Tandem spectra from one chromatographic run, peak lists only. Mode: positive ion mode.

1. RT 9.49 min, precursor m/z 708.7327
59.063, 21
133.085, 1
255.209, 3
367.353, 4
369.354, 27
385.356, 5
409.340, 5
672.667, 6
673.584, 15
691.470, 5
691.597, 5
708.733, 100

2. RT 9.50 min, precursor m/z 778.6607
193.014, 4
221.048, 16
237.042, 6
461.299, 8
473.323, 23
489.317, 4
491.339, 11
713.580, 5
725.602, 12
731.574, 6
743.621, 100
760.642, 6
761.632, 22
778.659, 84

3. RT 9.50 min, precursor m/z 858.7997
59.063, 5
184.073, 15
195.035, 9
547.470, 94
549.483, 17
575.500, 7
599.484, 3
613.474, 3
763.503, 8
775.541, 5
782.728, 3
793.544, 3
793.571, 3
841.691, 20
858.790, 100

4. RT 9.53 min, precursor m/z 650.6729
264.268, 5
268.299, 3
282.281, 2
282.315, 10
286.315, 1
296.335, 3
300.327, 2
368.395, 2
382.400, 2
382.420, 2
614.646, 2
632.661, 33
650.681, 100

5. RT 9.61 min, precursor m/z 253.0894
59.064, 42
116.969, 80
134.980, 6
195.037, 100
253.092, 10

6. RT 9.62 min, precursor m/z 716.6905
59.063, 22
219.209, 2
503.295, 2
609.260, 2
621.281, 2
639.284, 2
640.619, 8
698.665, 7
699.601, 3
716.687, 100

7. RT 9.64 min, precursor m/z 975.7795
59.063, 4
625.297, 1
781.543, 2
781.572, 2
781.623, 3
819.646, 2
835.670, 1
845.612, 2
975.772, 100

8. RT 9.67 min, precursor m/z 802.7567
184.074, 12
236.234, 3
264.270, 25
502.498, 19
503.397, 7
505.426, 7
520.502, 8
522.522, 16
528.504, 4
543.441, 5
545.459, 5
561.509, 4
573.492, 4
601.516, 17
784.754, 100
785.652, 4
802.753, 76

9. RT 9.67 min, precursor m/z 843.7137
59.062, 3
184.074, 3
195.044, 2
412.304, 2
441.333, 1
524.476, 2
544.440, 1
546.452, 4
547.481, 2
548.496, 1
549.471, 3
552.509, 1
570.471, 2
572.450, 2
573.454, 2
574.496, 1
576.494, 1
598.484, 1
599.503, 1
602.525, 1
783.576, 1
783.633, 1
785.585, 6
826.581, 1
826.689, 4
826.753, 2
826.770, 2
843.713, 100

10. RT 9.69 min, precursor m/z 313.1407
59.065, 8
59.074, 6
79.058, 3
91.057, 99
149.024, 100
202.015, 4
205.088, 22
249.908, 3
269.045, 3
271.235, 6
313.145, 33

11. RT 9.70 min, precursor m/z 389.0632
116.969, 31
134.979, 5
195.036, 100
371.055, 21
389.067, 7

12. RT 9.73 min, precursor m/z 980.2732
149.040, 1
207.033, 1
221.083, 2
281.049, 10
295.105, 2
299.058, 1
341.016, 6
355.070, 8
400.988, 1
415.039, 3
429.089, 13
503.100, 9
786.611, 2
897.662, 1
963.236, 1
963.279, 1
963.752, 2
980.276, 100

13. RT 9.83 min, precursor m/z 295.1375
116.968, 54
134.978, 6
195.036, 99
237.082, 100
295.136, 5

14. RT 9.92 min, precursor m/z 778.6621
193.017, 3
221.046, 14
237.043, 6
461.297, 4
473.328, 20
479.401, 3
489.316, 5
491.340, 10
505.428, 5
507.436, 10
519.433, 3
521.446, 6
522.520, 10
533.451, 3
535.469, 5
577.505, 6
577.522, 4
646.557, 3
713.569, 2
725.589, 5
725.604, 6
743.617, 74
760.748, 5
761.609, 5
761.633, 9
778.664, 100

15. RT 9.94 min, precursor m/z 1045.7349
116.968, 5
195.036, 100
823.659, 4
851.684, 6
899.703, 10
900.704, 12
950.711, 4
1045.728, 93

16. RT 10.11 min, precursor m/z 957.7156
875.703, 100
957.711, 33

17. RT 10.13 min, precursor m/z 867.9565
225.212, 9
525.482, 5
552.508, 13
559.458, 23
561.486, 100
562.777, 5
563.489, 6
563.510, 8
563.773, 14
563.802, 8
564.796, 8
573.475, 5
575.491, 11
577.511, 5
578.525, 6
579.513, 10
580.531, 10
585.494, 13
587.504, 15
594.504, 9
599.505, 61
599.538, 9
607.541, 5
611.859, 10
612.896, 11
809.583, 9
850.732, 9
850.764, 6

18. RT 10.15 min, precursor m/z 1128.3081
221.085, 3
281.052, 3
295.103, 1
341.018, 2
355.069, 11
369.123, 2
415.035, 1
429.087, 12
503.104, 4
577.121, 1
651.140, 1
1111.249, 1
1111.284, 2
1128.310, 100

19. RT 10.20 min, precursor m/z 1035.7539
116.971, 7
195.037, 90
825.669, 3
841.634, 4
841.672, 3
851.687, 6
851.748, 6
852.703, 4
853.719, 8
873.759, 5
877.724, 16
877.771, 4
901.737, 12
982.661, 4
1035.741, 100

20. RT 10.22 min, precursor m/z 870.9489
203.179, 3
243.211, 4
261.221, 7
263.237, 3
269.226, 4
285.229, 3
287.237, 6
311.259, 4
313.273, 13
337.273, 5
339.290, 4
523.468, 7
549.486, 78
551.500, 32
571.470, 32
573.486, 89
575.501, 99
577.515, 21
597.486, 100
599.502, 47
601.515, 15
603.532, 23
625.519, 8
835.718, 10
853.724, 78

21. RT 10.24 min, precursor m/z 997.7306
116.968, 5
142.124, 5
143.118, 5
195.036, 100
575.495, 5
575.518, 4
599.497, 11
631.453, 4
655.448, 3
877.731, 12
937.732, 15
937.768, 6
938.732, 6
953.720, 5
980.683, 7
997.735, 83

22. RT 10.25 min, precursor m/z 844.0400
184.070, 16
184.078, 5
250.259, 25
252.279, 12
535.475, 81
544.533, 50
544.570, 27
545.467, 27
546.541, 45
546.563, 9
547.459, 100
549.470, 45
549.505, 27
563.509, 14
577.510, 19
826.813, 45
827.717, 34

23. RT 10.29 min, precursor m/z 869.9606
184.069, 33
522.211, 22
549.470, 15
572.585, 15
572.611, 8
573.484, 100
573.504, 8
574.495, 15
596.561, 24
597.481, 82
599.493, 47
599.510, 16
811.588, 18
811.606, 64

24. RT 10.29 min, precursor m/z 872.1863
261.221, 4
263.237, 6
313.275, 4
337.275, 3
573.486, 44
575.500, 100
577.516, 32
599.500, 89
601.516, 30
837.729, 7
855.739, 56
869.959, 3

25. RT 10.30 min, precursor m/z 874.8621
261.222, 4
263.237, 6
264.241, 5
313.274, 3
573.486, 12
574.490, 36
575.497, 72
576.504, 98
577.507, 100
578.521, 26
579.524, 28
599.502, 30
600.505, 81
601.508, 93
602.521, 21
603.524, 27
839.737, 12
857.746, 87
871.960, 7

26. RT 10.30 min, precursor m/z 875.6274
574.490, 12
575.495, 35
576.504, 70
577.508, 100
578.513, 74
579.523, 16
580.527, 11
599.500, 7
600.505, 36
601.509, 67
602.513, 60
603.523, 13
604.525, 11
840.736, 6
857.749, 5
858.751, 61

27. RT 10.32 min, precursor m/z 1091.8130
195.036, 17
237.083, 100
1091.811, 21

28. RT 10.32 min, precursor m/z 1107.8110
59.063, 6
195.036, 22
253.089, 100
913.799, 13
1107.808, 7

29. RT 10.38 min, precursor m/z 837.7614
59.063, 4
184.071, 1
265.253, 1
523.474, 8
537.487, 1
538.485, 1
539.491, 3
540.498, 1
549.489, 10
551.503, 5
552.503, 1
555.492, 2
562.503, 1
563.496, 2
564.501, 2
566.503, 1
575.494, 1
576.501, 2
577.518, 11
578.508, 2
579.527, 1
580.551, 1
592.558, 1
603.539, 1
778.621, 2
822.768, 1
835.074, 1
837.756, 100

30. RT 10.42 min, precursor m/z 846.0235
237.224, 14
547.463, 79
548.473, 12
548.562, 17
548.595, 12
549.478, 71
549.501, 40
551.505, 12
570.543, 17
572.482, 13
573.487, 100
574.472, 13
574.500, 11
575.478, 8
575.494, 59
577.502, 8
577.543, 8
600.496, 4
601.497, 9
601.527, 72
787.581, 10
787.599, 27
787.645, 5
788.590, 10
827.673, 10
827.721, 46
828.707, 41
829.710, 5

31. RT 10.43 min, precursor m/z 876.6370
263.238, 4
264.240, 4
265.251, 4
575.502, 42
576.505, 94
577.509, 100
578.519, 89
579.522, 80
601.518, 39
602.520, 100
603.523, 100
604.537, 12
605.538, 14
841.751, 6
859.762, 34
873.968, 6

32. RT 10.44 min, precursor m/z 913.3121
607.849, 2
608.859, 30
609.865, 33
610.870, 28
611.877, 18
612.882, 12
613.889, 5
615.536, 1
894.862, 2
913.316, 100

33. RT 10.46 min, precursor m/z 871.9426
195.027, 7
369.355, 29
550.482, 6
551.485, 6
572.471, 24
572.548, 24
572.587, 43
573.475, 48
573.506, 18
574.486, 55
575.487, 58
575.505, 49
576.501, 25
576.516, 50
576.584, 12
577.506, 12
598.494, 100
598.586, 6
599.501, 34
600.505, 63
600.609, 19
603.546, 13
618.509, 25
813.625, 36
813.668, 29
854.671, 22
854.734, 60
854.828, 67

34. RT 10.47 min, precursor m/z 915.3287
59.064, 4
609.863, 7
610.871, 63
611.877, 66
612.884, 43
613.888, 17
614.893, 2
915.328, 100

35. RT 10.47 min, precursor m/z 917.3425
611.878, 17
612.883, 100
613.890, 75
614.894, 10
917.340, 89

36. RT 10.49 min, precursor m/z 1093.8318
116.969, 4
195.037, 35
237.083, 100
1028.818, 3
1093.824, 12

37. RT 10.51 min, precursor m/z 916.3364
59.063, 4
610.871, 10
611.877, 81
612.883, 76
613.890, 34
614.891, 5
916.333, 100

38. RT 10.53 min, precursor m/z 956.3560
59.063, 7
100.113, 3
575.499, 1
577.509, 1
602.524, 1
938.887, 1
956.354, 100

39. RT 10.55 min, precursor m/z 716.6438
369.351, 45
370.355, 100
371.359, 55
699.597, 4

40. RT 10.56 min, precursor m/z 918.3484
612.884, 16
613.889, 100
614.895, 15
918.347, 95

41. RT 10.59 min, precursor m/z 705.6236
59.063, 36
119.090, 3
135.115, 10
147.114, 5
161.129, 6
161.142, 4
165.163, 5
175.149, 5
189.164, 6
201.169, 4
203.187, 4
215.182, 14
217.191, 3
219.214, 6
233.231, 8
243.213, 4
245.224, 4
245.240, 4
247.241, 17
257.230, 9
259.249, 12
273.261, 21
287.280, 18
299.287, 4
369.350, 100
369.375, 7
705.625, 72

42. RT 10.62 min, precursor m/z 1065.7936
116.968, 7
134.977, 3
184.070, 6
195.036, 67
871.696, 8
876.779, 6
877.803, 14
881.751, 18
882.776, 5
883.784, 6
907.751, 27
907.783, 6
1065.797, 100

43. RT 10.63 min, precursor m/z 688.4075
177.115, 7
369.352, 100
415.218, 7
671.479, 17
688.405, 13

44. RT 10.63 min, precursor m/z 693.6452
369.349, 27
370.355, 87
371.358, 100
372.362, 38
676.596, 3

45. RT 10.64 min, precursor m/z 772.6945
83.088, 5
100.114, 49
175.153, 9
184.076, 23
343.193, 43
344.198, 23
369.360, 9
370.352, 21
772.703, 100

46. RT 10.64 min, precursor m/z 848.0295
237.223, 6
245.235, 4
261.217, 4
547.484, 12
548.470, 4
549.482, 47
549.515, 9
549.547, 4
550.494, 39
551.509, 63
574.493, 42
574.579, 9
574.589, 4
575.500, 100
575.530, 5
576.500, 19
577.506, 7
577.542, 6
602.521, 4
603.529, 11
831.757, 10

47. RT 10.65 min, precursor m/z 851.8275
550.490, 4
551.502, 55
552.505, 78
577.517, 71
578.520, 100
834.757, 4

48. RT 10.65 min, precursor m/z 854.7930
551.500, 7
552.502, 12
553.509, 11
554.512, 17
555.515, 9
577.516, 7
578.518, 13
579.527, 16
580.527, 29
581.530, 18
851.780, 1
854.793, 100

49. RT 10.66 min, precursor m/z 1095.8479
195.036, 18
237.083, 100
1095.833, 10

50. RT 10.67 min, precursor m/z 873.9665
245.220, 4
252.271, 6
313.273, 4
552.504, 4
573.482, 11
574.491, 18
574.585, 25
574.610, 13
575.504, 98
576.504, 100
576.609, 10
577.516, 39
578.522, 20
599.501, 31
600.504, 100
600.600, 4
601.519, 49
602.526, 8
603.534, 4
618.520, 3
838.735, 9
855.875, 4
856.748, 42
856.816, 5
856.850, 10
856.878, 4
857.776, 8

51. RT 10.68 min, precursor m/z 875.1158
575.502, 94
576.505, 5
577.518, 85
578.517, 5
601.518, 100
602.522, 6
603.533, 7
857.756, 12

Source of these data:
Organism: Homo sapiens
Study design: Fasted plasma from bipolar disorder patients and healthy controls was profiled by lipidomics after a 7-day diet journaling period. The aim is to find differences in lipid concentrations between bipolar and control subjects while correcting for diet, age, gender and medication.
Sample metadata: method: positive mode QTOF; material: fasted plasma; clinical group: bipolar disorder (type I)
Data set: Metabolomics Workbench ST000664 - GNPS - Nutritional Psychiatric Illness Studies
